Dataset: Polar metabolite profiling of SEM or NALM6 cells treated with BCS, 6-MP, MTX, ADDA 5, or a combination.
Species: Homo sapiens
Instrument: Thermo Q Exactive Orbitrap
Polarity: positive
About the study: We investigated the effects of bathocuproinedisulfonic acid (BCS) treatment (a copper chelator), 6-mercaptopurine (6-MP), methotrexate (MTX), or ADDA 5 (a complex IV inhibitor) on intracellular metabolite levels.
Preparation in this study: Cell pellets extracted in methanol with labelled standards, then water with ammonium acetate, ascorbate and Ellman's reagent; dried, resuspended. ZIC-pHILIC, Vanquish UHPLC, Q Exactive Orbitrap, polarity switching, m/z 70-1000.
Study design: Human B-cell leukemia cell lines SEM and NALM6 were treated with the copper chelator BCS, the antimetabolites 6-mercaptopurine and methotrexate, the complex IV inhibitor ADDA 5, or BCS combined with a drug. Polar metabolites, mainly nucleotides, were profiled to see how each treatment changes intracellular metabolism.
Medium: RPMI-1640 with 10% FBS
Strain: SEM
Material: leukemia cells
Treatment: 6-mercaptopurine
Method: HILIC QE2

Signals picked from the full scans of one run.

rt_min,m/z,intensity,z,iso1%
4.03,213.087,3.4e6,-,-
4.07,180.087,5.1e6,1,7
4.10,101.071,6.2e6,-,-
4.17,136.062,6.5e6,-,-
4.17,301.102,3.2e6,1,12
4.19,410.940,2.3e6,-,-
4.27,257.076,6.6e7,1,11
4.29,136.062,1.0e7,1,5
4.29,143.081,9.2e6,1,7
4.32,101.071,4.7e6,-,-
4.32,103.087,2.2e6,-,-
4.36,98.071,3.7e7,-,-
4.36,125.071,2.0e6,1,10
4.39,101.071,5.9e6,-,-
4.41,122.071,4.1e6,-,-
4.46,117.085,3.7e6,-,-
4.48,418.961,1.8e6,-,-
4.56,117.085,4.3e6,1,5
4.65,137.082,2.1e6,-,-
4.70,85.076,2.4e7,1,4
4.73,98.071,3.8e7,-,-
4.73,81.045,5.8e6,-,-
4.73,83.060,4.9e6,-,-
4.73,123.079,4.4e6,-,-
4.75,289.055,6.8e6,1,12
4.80,201.087,1.9e6,-,-
4.82,98.071,3.6e7,-,-
4.82,137.082,2.7e6,-,-
4.85,101.071,6.5e6,-,-
4.87,140.082,5.1e6,-,-
4.89,122.071,4.8e6,-,-
4.94,166.086,5.9e6,-,-
4.94,148.060,3.9e6,-,-
4.99,129.105,1.3e7,-,-
4.99,120.081,5.6e6,1,7
5.04,176.113,1.2e7,-,-
5.09,101.071,1.1e7,1,4
5.09,140.082,8.0e6,1,6
5.09,122.071,5.8e6,-,-
5.09,83.060,5.5e6,-,-
5.09,137.082,4.2e6,-,-
5.09,149.082,3.8e6,-,-
5.09,142.097,3.6e6,1,6
5.09,126.103,2.9e6,-,-
5.09,99.055,2.5e6,-,-
5.09,99.075,2.2e6,1,7
5.09,85.040,2.0e6,-,-
5.09,153.077,1.9e6,-,-
5.09,119.082,1.9e6,-,-
5.11,129.105,9.5e6,-,-
5.11,168.066,2.1e6,-,-
5.14,186.076,5.9e6,1,9
5.16,125.090,8.4e6,1,6
5.21,98.071,4.6e7,-,-
5.21,85.076,2.2e7,-,-
5.23,126.103,2.8e6,1,7
5.23,125.082,2.5e6,1,6
5.26,173.092,8.6e6,-,-
5.26,112.087,5.6e6,1,6
5.26,97.076,2.9e6,-,-
5.26,73.076,2.4e6,-,-
5.33,173.092,1.0e7,1,8
5.33,378.968,3.0e6,1,19
5.33,241.064,2.5e6,-,-
5.40,132.102,7.9e6,-,-
5.40,111.055,2.3e6,1,6
5.47,98.071,4.8e7,1,4
5.47,255.043,2.9e7,1,10
5.47,284.069,1.1e7,1,12
5.47,173.092,7.5e6,-,-
5.47,81.045,5.0e6,-,-
5.47,137.082,4.0e6,-,-
5.47,309.065,2.4e6,1,16
5.47,139.074,2.0e6,-,-
5.47,124.091,1.8e6,-,-
5.47,99.079,1.8e6,-,-
5.52,809.977,9.6e6,1,34
5.52,132.102,8.5e6,1,7
5.52,139.119,5.5e6,-,-
5.52,86.096,3.2e6,1,5
5.55,414.005,8.4e7,1,16
5.57,137.082,2.2e6,-,-
5.59,241.027,7.4e6,1,9
5.59,481.048,2.3e6,-,-
5.67,255.043,2.8e7,1,11
5.67,99.079,1.9e6,-,-
5.69,85.076,2.1e7,1,4
5.69,81.045,4.7e6,-,-
5.69,123.079,3.1e6,-,-
5.69,99.055,2.2e6,-,-
5.69,87.092,2.2e6,-,-
5.69,99.075,2.0e6,-,-
5.69,100.063,1.8e6,-,-
5.81,132.102,1.1e7,-,-
5.84,101.071,9.4e6,1,4
5.84,112.087,9.1e6,1,5
5.84,122.071,6.6e6,-,-
5.84,97.076,5.8e6,1,5
5.84,137.082,5.4e6,1,6
5.84,151.098,4.6e6,1,8
5.84,83.060,4.5e6,-,-
5.84,73.076,4.3e6,-,-
5.84,118.086,3.8e6,-,-
5.84,110.071,3.7e6,1,7
5.84,126.103,3.1e6,-,-
5.84,167.093,3.0e6,-,-
5.84,241.064,2.9e6,1,11
5.84,136.087,2.6e6,1,11
5.84,113.071,2.5e6,-,-
5.84,125.082,2.5e6,-,-
5.84,154.097,2.4e6,-,-
5.84,111.092,2.2e6,1,7
5.84,127.087,2.0e6,-,-
5.84,117.066,2.0e6,-,-
5.84,225.069,2.0e6,-,-
5.84,166.098,2.0e6,1,7
5.84,155.093,2.0e6,-,-
5.84,152.082,1.8e6,-,-
5.86,85.076,2.1e7,-,-
5.88,142.098,2.4e6,-,-
5.93,415.098,1.5e7,1,18
5.93,438.059,7.0e6,1,17
5.93,287.087,5.9e6,1,12
5.93,158.045,2.3e6,1,7
5.93,127.061,2.0e6,-,-
5.93,102.055,1.9e6,-,-
5.96,132.102,3.2e7,1,7
5.96,139.119,2.0e7,-,-
5.96,86.096,1.4e7,-,-
5.96,118.086,1.2e7,1,5
5.96,92.110,7.7e6,-,-
5.96,192.087,5.9e6,1,8
5.96,301.048,5.4e6,1,13
5.96,185.092,5.1e6,1,8
5.96,231.097,3.1e6,1,10
5.96,263.076,3.0e6,1,11
5.96,245.065,2.5e6,1,12
5.96,418.961,2.3e6,1,14
5.96,212.095,2.1e6,-,-
5.96,148.060,2.0e6,-,-
5.96,168.011,1.9e6,1,7
6.03,86.096,1.5e7,-,-
6.03,120.066,1.0e7,-,-
6.05,102.055,7.7e6,-,-
6.10,101.071,6.0e6,-,-
6.10,196.060,1.9e6,1,10
6.15,98.071,4.2e7,1,4
6.15,81.045,3.4e6,-,-
6.18,124.087,1.6e8,1,5
6.18,102.055,1.2e7,-,-
6.18,125.090,1.1e7,1,3
6.18,132.102,8.0e6,-,-
6.18,139.119,5.5e6,-,-
6.18,86.096,3.4e6,-,-
6.18,179.093,3.4e6,-,-
6.18,167.093,2.6e6,-,-
6.18,163.098,2.4e6,1,8
6.18,166.109,2.0e6,1,8
6.18,92.110,1.8e6,-,-
6.25,101.071,1.4e7,-,-
6.25,140.082,7.6e6,1,6
6.25,122.071,5.1e6,-,-
6.25,126.102,4.9e6,1,6
6.25,142.097,3.9e6,-,-
6.25,112.087,3.7e6,1,5
6.25,149.082,2.8e6,-,-
6.25,188.071,2.8e6,1,12
6.25,97.076,2.6e6,-,-
6.25,153.113,2.3e6,-,-
6.25,87.092,2.3e6,-,-
6.25,110.071,2.3e6,-,-
6.25,128.118,2.0e6,-,-
6.25,99.055,2.0e6,-,-
6.25,199.108,2.0e6,-,-
6.25,111.092,1.9e6,1,6
6.27,203.103,7.5e6,1,8
6.27,151.098,3.7e6,1,8
6.27,137.082,3.6e6,1,6
6.27,133.032,2.6e6,1,6
6.30,156.072,2.2e7,-,-
6.30,120.066,1.3e7,-,-
6.30,150.058,9.9e6,1,6
6.30,125.082,2.1e6,1,7
6.30,109.063,1.9e6,-,-
6.35,138.049,6.5e6,-,-
6.40,102.055,2.1e7,1,4
6.40,120.066,1.1e7,1,5
6.45,87.092,2.1e6,-,-
6.45,128.118,2.0e6,1,7
6.50,159.076,3.1e6,-,-
6.52,98.071,4.1e7,1,4
6.52,85.076,2.3e7,1,4
6.52,101.071,1.1e7,1,4
6.52,141.066,8.3e6,1,5
6.52,83.060,3.5e6,-,-
6.52,81.045,2.4e6,-,-
6.52,97.076,1.8e6,-,-
6.64,101.071,1.2e7,1,4
6.64,122.071,5.0e6,-,-
6.64,126.102,4.0e6,-,-
6.64,142.097,3.5e6,-,-
6.64,149.082,2.8e6,-,-
6.64,81.045,2.6e6,-,-
6.64,97.076,2.6e6,-,-
6.64,110.071,2.5e6,-,-
6.64,87.092,2.3e6,-,-
6.64,99.055,2.0e6,-,-
6.72,102.055,1.2e7,-,-
6.72,120.066,6.1e6,-,-
6.72,137.082,3.0e6,-,-
6.82,85.076,3.9e6,-,-
6.87,98.071,3.8e7,1,5
6.87,125.090,9.8e6,-,-
6.87,101.071,6.2e6,-,-
6.87,81.045,2.0e6,1,5
7.04,98.071,2.2e7,-,-
7.04,126.103,2.1e6,-,-
7.09,120.066,2.5e7,1,4
7.09,124.099,1.9e6,-,-
7.09,222.097,1.9e6,1,9
7.11,85.076,1.3e7,1,5
7.11,118.086,4.1e6,1,5
7.11,126.103,1.8e6,-,-
7.16,85.076,1.1e7,1,5
7.26,287.087,2.9e6,1,15
7.29,139.050,4.3e6,1,6
7.31,85.076,7.8e6,-,-
7.31,257.077,5.4e6,1,11
7.31,276.071,1.8e6,1,15
7.36,116.071,7.5e7,1,5
7.36,122.084,1.5e7,-,-
7.36,157.061,9.0e6,1,6
7.36,275.087,5.3e6,1,11
7.36,127.050,2.2e6,-,-
7.36,70.065,1.8e6,-,-
7.39,120.066,1.5e7,1,5
7.39,229.082,2.8e6,1,14
7.41,98.071,2.9e7,-,-
7.41,101.071,5.5e6,-,-
7.41,87.092,2.2e6,-,-
7.41,128.118,1.8e6,-,-
7.46,179.093,1.8e6,1,9
7.48,122.071,2.4e6,1,9
7.53,263.076,3.8e7,1,11
7.53,192.108,1.5e7,-,-
7.53,182.081,9.2e6,1,8
7.53,174.085,3.9e6,-,-
7.53,247.092,3.2e6,1,7
7.53,115.039,3.0e6,1,5
7.53,165.055,2.4e6,1,11
7.56,245.065,1.7e7,1,11
7.56,145.100,5.4e6,-,-
7.56,101.071,5.3e6,-,-
7.56,136.076,3.8e6,-,-
7.56,256.093,3.8e6,1,10
7.56,130.068,2.5e6,-,-
7.56,285.058,1.8e6,1,12
7.56,127.076,1.8e6,-,-
7.61,189.087,5.9e6,1,7
7.61,118.086,3.7e6,-,-
7.63,171.077,4.3e6,1,6
7.66,101.071,7.9e6,1,4
7.66,140.082,5.1e6,1,7
7.66,83.060,2.6e6,-,-
7.66,149.082,2.2e6,1,8
7.66,81.045,1.8e6,-,-
7.71,85.076,3.2e7,1,5
7.71,126.103,3.6e6,-,-
7.71,122.071,3.2e6,-,-
7.71,87.092,3.2e6,-,-
7.71,128.118,2.6e6,-,-
7.71,142.098,2.1e6,-,-
7.71,103.087,1.8e6,-,-
7.73,162.113,5.1e6,1,7
7.76,116.071,1.2e7,-,-
7.76,122.085,2.2e6,-,-
7.86,97.076,2.1e6,-,-
7.88,120.066,1.1e7,-,-
7.88,112.087,4.5e6,-,-
7.88,118.086,4.3e6,-,-
7.88,102.055,3.7e6,-,-
7.88,185.092,3.6e6,1,5
7.88,208.045,3.6e6,-,-
7.88,156.029,3.0e6,-,-
7.88,137.082,2.9e6,-,-
7.88,151.098,2.5e6,1,7
7.88,247.092,2.4e6,-,-
7.88,191.103,2.1e6,-,-
7.88,111.092,2.0e6,-,-
7.88,126.066,2.0e6,-,-
7.88,154.098,1.8e6,-,-
7.88,136.087,1.8e6,-,-
7.90,274.103,6.0e6,1,9
7.90,230.027,5.2e6,-,-
7.90,275.087,4.3e6,-,-
7.90,278.087,3.8e6,1,14
7.90,190.035,2.5e6,-,-
7.90,248.076,1.9e6,-,-
7.98,229.082,4.5e6,1,9
8.03,124.087,1.3e8,1,7
8.03,85.076,1.2e7,-,-
8.08,249.108,1.3e7,1,9
8.08,166.053,8.6e6,-,-
8.08,329.061,7.4e6,1,14
8.08,261.108,5.6e6,1,11
8.08,232.081,4.0e6,1,8
8.08,208.045,3.1e6,1,7
8.08,219.098,2.9e6,-,-
8.08,351.043,2.5e6,1,13
8.08,245.077,1.9e6,1,8
8.08,169.018,1.9e6,-,-
8.10,98.071,2.3e7,-,-
8.10,101.071,3.0e6,-,-
8.10,87.092,2.1e6,-,-
8.10,128.118,1.9e6,-,-
8.10,126.103,1.9e6,-,-
8.13,85.076,6.3e6,-,-
8.15,166.053,1.3e7,1,5
8.15,162.076,2.3e6,1,6
8.15,256.045,2.0e6,-,-
8.18,116.071,2.1e6,1,6
8.18,172.067,1.8e6,-,-
8.18,225.048,1.8e6,-,-
8.20,203.066,8.1e7,1,8
8.28,98.071,1.9e7,-,-
8.30,185.056,4.2e7,1,7
8.30,167.045,2.3e7,-,-
8.30,137.035,2.1e7,1,7
8.30,121.040,2.2e6,-,-
8.32,120.066,1.0e7,-,-
8.32,178.071,6.4e6,1,7
8.32,102.055,5.9e6,-,-
8.32,155.045,5.3e6,1,6
8.32,247.058,5.1e6,1,6
8.32,235.092,3.7e6,1,8
8.32,187.071,3.6e6,-,-
8.35,323.012,6.9e6,1,8
8.35,139.050,1.9e6,-,-
8.37,192.050,5.9e7,1,7
8.37,217.082,1.2e7,1,9
8.37,250.092,5.8e6,1,10
8.37,165.087,5.6e6,-,-
8.37,275.087,4.9e6,1,11
8.37,118.086,4.6e6,-,-
8.37,319.005,4.0e6,1,11
8.37,132.066,3.1e6,1,6
8.50,124.087,1.1e8,-,-
8.55,192.050,4.6e7,1,6
8.55,202.035,1.3e7,1,8
8.57,304.066,7.0e6,1,11
8.57,257.077,6.3e6,1,12
8.57,230.027,4.9e6,1,8
8.57,232.043,3.5e6,-,-
8.57,294.081,3.4e6,1,12
8.57,148.060,3.3e6,-,-
8.57,238.092,2.9e6,-,-
8.57,319.077,2.8e6,1,13
8.57,263.087,2.7e6,-,-
8.57,322.076,2.7e6,-,-
8.57,162.076,1.9e6,-,-
8.57,178.071,1.9e6,-,-
8.57,166.071,1.9e6,-,-
8.65,219.098,1.3e7,-,-
8.65,165.087,1.2e7,1,5
8.65,118.086,5.2e6,-,-
8.65,201.087,3.9e6,1,9
8.65,293.097,3.5e6,1,11
8.65,194.066,3.3e6,1,7
8.65,190.035,3.2e6,-,-
8.65,147.029,2.6e6,-,-
8.65,276.071,2.3e6,1,10
8.65,278.087,1.8e6,1,12
8.67,212.095,1.5e7,1,7
8.67,174.040,8.0e6,1,8
8.67,208.045,3.5e6,1,6
8.67,713.066,3.4e6,1,9
8.67,711.069,2.7e6,-,-
8.67,338.050,2.4e6,-,-
8.67,340.047,1.9e6,-,-
8.67,268.102,1.8e6,-,-
8.69,132.065,1.5e8,1,4
8.69,203.066,1.1e8,1,8
8.69,185.056,3.5e7,1,8
8.69,120.065,3.2e7,1,4
8.69,233.076,1.9e7,1,8
8.69,125.076,1.4e7,-,-
8.69,167.045,1.3e7,1,8
8.69,102.055,8.6e6,1,5
8.69,215.066,7.4e6,1,9
8.69,86.060,6.2e6,-,-
8.69,225.048,3.8e6,1,9
8.69,74.060,3.5e6,-,-
8.69,107.065,2.9e6,-,-
8.69,78.067,2.0e6,-,-
8.69,197.056,1.8e6,-,-
8.77,124.087,5.1e7,1,7
8.77,98.071,1.0e7,-,-
8.82,441.162,2.6e7,1,20
8.82,260.114,2.0e6,-,-
8.91,258.110,1.6e8,1,9
